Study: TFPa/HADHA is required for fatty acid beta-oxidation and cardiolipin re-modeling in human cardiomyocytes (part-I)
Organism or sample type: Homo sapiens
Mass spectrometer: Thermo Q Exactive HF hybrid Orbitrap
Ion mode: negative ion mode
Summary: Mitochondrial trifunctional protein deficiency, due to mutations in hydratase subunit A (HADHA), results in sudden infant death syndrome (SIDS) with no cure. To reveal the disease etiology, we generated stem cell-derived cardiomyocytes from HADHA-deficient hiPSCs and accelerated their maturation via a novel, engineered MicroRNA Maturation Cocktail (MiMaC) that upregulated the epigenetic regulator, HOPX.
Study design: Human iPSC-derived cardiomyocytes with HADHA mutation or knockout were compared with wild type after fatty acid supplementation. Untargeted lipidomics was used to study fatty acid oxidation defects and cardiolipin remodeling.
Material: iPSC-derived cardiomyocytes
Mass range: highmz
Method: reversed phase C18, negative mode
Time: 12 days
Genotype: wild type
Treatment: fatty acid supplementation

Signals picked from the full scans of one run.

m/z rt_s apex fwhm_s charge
1599.1339 278 3.3e4 4 -
1820.4126 278 3.2e4 4 -
1888.9283 278 2.4e4 1 1
1868.9073 278 2.4e4 4 1
1806.9038 278 2.3e4 3 1
1888.4123 278 2.3e4 4 1
1397.0474 278 1.8e4 3 -
1454.6196 278 1.7e4 2 -
1818.4221 278 9.4e4 4 -
1872.4175 278 4.6e4 3 1
1334.0574 278 4.5e4 5 -
1828.4049 278 4.4e4 4 -
1797.4037 278 4.4e4 3 -
1321.0445 278 4.3e4 5 1
1806.4045 278 4.2e4 4 -
1832.3983 278 3.8e4 4 -
1406.1360 278 3.6e4 4 -
1866.9022 278 3.4e4 5 -
1832.8966 278 3.2e4 4 -
1867.4032 278 2.8e4 4 -
1875.9075 278 2.5e4 3 1
1791.8903 278 1.8e4 2 -
1912.9098 278 1.7e4 4 2
1835.9132 279 8.6e4 3 1
1880.9193 279 4.7e4 4 1
1878.4167 279 4.6e4 4 2
1845.4106 279 4.5e4 3 -
1890.4124 279 2.9e4 3 -
1859.9131 279 2.6e4 4 -
1920.4225 279 2.0e4 2 -
1908.9031 279 2.0e4 3 -
1482.1618 279 3.2e4 3 1
1279.9973 279 1.8e4 8 -
1376.0463 279 1.7e4 6 -
1867.8998 279 2.9e4 3 -
1833.8944 279 2.2e4 3 -
1868.4032 279 2.1e4 4 -
1854.9018 279 1.9e4 5 -
1449.6218 279 1.7e4 1 -
1921.4137 279 1.8e4 2 -
1451.6174 280 3.6e4 2 -
1511.1410 280 2.8e4 1 -
1450.6158 280 2.3e4 2 -
1906.4073 280 1.9e4 4 -
1672.1372 280 1.1e5 2 1
1811.9040 280 9.6e4 4 -
1812.4041 280 6.9e4 4 -
1614.1378 280 6.3e4 2 1
1523.1053 280 6.0e4 3 1
1550.1396 280 3.8e4 4 1
1853.4058 280 3.2e4 3 -
1495.0668 280 3.0e4 4 1
1573.1177 280 2.8e4 5 -
1526.1183 280 2.5e4 1 1
1502.1152 280 2.5e4 3 -
1892.9091 280 1.9e4 3 1
1861.4059 280 1.9e4 2 -
1459.6169 280 1.4e5 5 2
1497.1043 280 1.2e5 2 1
1295.8204 280 9.1e4 3 1
1511.0744 280 6.7e4 2 1
1574.1401 280 4.5e4 2 -
1564.1074 280 4.3e4 3 1
1776.1367 280 3.7e4 2 1
1585.1133 280 3.5e4 4 1
1623.1942 280 3.2e4 3 1
1658.1218 280 3.2e4 3 1
1669.1291 280 2.7e4 2 1
1853.9013 280 2.5e4 1 -
1485.0521 280 2.3e4 1 -
1638.1180 280 2.0e4 3 -
1277.8050 280 1.9e4 3 -
1631.1234 280 1.9e4 1 -
1487.6126 280 1.8e4 1 2
1576.1477 280 1.7e4 1 -
1644.1201 280 4.8e4 8 -
1474.1105 280 4.6e4 5 1
1269.8051 280 4.0e4 3 1
1362.0809 280 4.0e4 2 1
1535.0795 280 3.2e4 3 1
1663.1103 280 1.8e4 3 1
1499.6232 280 1.8e4 2 2
1890.3877 280 1.7e4 1 -
1537.5936 281 2.0e4 1 -
1561.0922 281 7.4e4 2 1
1723.0972 281 7.1e4 1 1
1275.7963 281 4.2e4 3 1
1558.0819 281 3.6e4 2 1
1554.0584 281 3.5e4 1 1
1606.0786 281 3.1e4 2 1
1271.7887 281 2.4e4 4 1
1496.0494 281 2.3e4 2 -
1597.0347 281 2.0e4 1 -
1745.0780 281 1.8e4 2 1
1624.0753 281 1.1e5 3 1
1670.0494 281 8.1e4 2 1
1616.0864 281 7.8e4 2 1
1577.0969 281 7.7e4 3 -
1608.0841 281 7.0e4 2 1
1576.0675 281 6.9e4 2 -
1685.1249 281 6.3e4 2 1
1574.0399 281 6.2e4 2 1
1552.0563 281 6.1e4 1 -
1453.0980 281 5.6e4 4 -
1613.0869 281 5.0e4 2 1
1587.0917 281 4.4e4 2 1
1584.0830 281 4.3e4 2 1
1615.1090 281 4.3e4 2 -
1598.0611 281 4.0e4 3 1
1699.0927 281 3.5e4 2 1
1646.0430 281 3.3e4 2 1
1631.0723 281 3.1e4 2 1
1683.1153 281 2.7e4 2 1
1573.0727 281 2.5e4 1 -
1582.0788 281 2.3e4 2 1
1605.0952 281 2.2e4 3 -
1548.0686 281 1.9e4 1 -
1910.3321 281 1.9e4 1 1
1639.1186 281 1.9e4 3 -
1568.0840 281 1.2e5 2 1
1694.0427 281 3.4e4 2 1
1289.7719 281 2.8e4 2 -
1707.1075 281 2.7e4 2 1
1455.1080 281 2.3e4 3 -
1593.0915 281 1.0e5 2 -
1664.0364 281 2.3e4 2 1
1557.1096 282 2.6e4 4 -
1686.0162 282 1.9e4 5 1
1492.0552 282 7.0e4 4 1
1578.1063 282 6.2e4 3 1
1640.0970 282 5.3e4 4 1
1444.0443 282 4.0e4 3 1
1549.0873 282 3.3e4 4 -
1365.0429 282 3.3e4 2 1
1524.0599 282 3.2e4 4 1
1290.7748 282 1.9e4 4 1
1570.0945 282 8.5e4 3 1
1547.1151 282 6.7e4 4 -
1474.0694 282 5.5e4 2 -
1532.0941 282 4.4e4 3 1
1500.0659 282 3.1e4 3 -
1487.0215 282 1.9e4 2 1
1446.0325 283 9.9e4 3 1
1554.1073 283 5.2e4 3 1
1867.3653 283 4.7e4 2 1
1854.8598 283 3.4e4 2 2
1352.4341 283 2.2e4 2 1
1608.0385 283 1.9e4 3 1
1901.8291 283 1.8e4 1 -
1461.1014 283 1.8e4 3 -
1572.1226 283 9.9e4 3 1
1913.2963 283 8.7e4 3 1
1623.0547 283 8.0e4 5 -
1867.8616 283 5.0e4 2 2
1373.9143 283 4.1e4 3 -
1507.0855 283 3.9e4 4 -
1514.6098 283 3.7e4 2 1
1526.6167 283 3.1e4 2 -
1869.8646 283 2.8e4 2 -
1386.9210 283 2.7e4 3 2
1503.0845 283 2.6e4 3 -
1338.9281 283 2.6e4 1 2
1426.0288 283 2.4e4 4 1
1944.8471 283 2.3e4 2 -
1858.8556 283 1.9e4 2 2
1846.8458 283 1.8e4 1 -
1617.0513 284 4.2e4 2 -
1892.3452 284 4.0e4 3 2
1881.3694 284 2.9e4 2 -
1942.3349 284 2.4e4 3 1
1902.8579 284 2.4e4 3 2
1211.7789 284 2.2e4 4 -
1895.3402 284 2.1e4 3 -
1537.5431 284 2.0e4 3 -
1860.3560 284 2.0e4 2 -
1500.6006 284 3.9e4 2 2
1351.9345 284 1.9e4 2 -
1839.3802 284 1.8e4 2 2
1565.0627 284 9.2e4 4 -
1540.5557 284 6.3e4 2 1
1374.4141 284 6.3e4 3 1
1469.1214 284 6.1e4 5 -
1939.3125 284 4.8e4 3 1
1891.8463 284 3.9e4 2 1
1869.3612 284 3.6e4 2 1
1894.8321 284 3.5e4 3 1
1531.1187 284 2.9e4 3 -
1462.1021 284 2.5e4 3 2
1460.0807 284 2.5e4 3 -
1450.0715 284 2.1e4 2 1
1881.8737 284 2.1e4 3 -
1858.3565 284 2.0e4 2 -
1350.9494 284 2.0e4 2 -
1878.3803 284 1.8e4 2 2
1556.0261 284 1.8e4 3 1
1890.8687 284 1.8e4 2 -
1479.1159 284 9.4e4 3 1
1622.0509 284 8.7e4 5 -
1514.0307 284 7.4e4 3 1
1487.1207 284 7.3e4 2 2
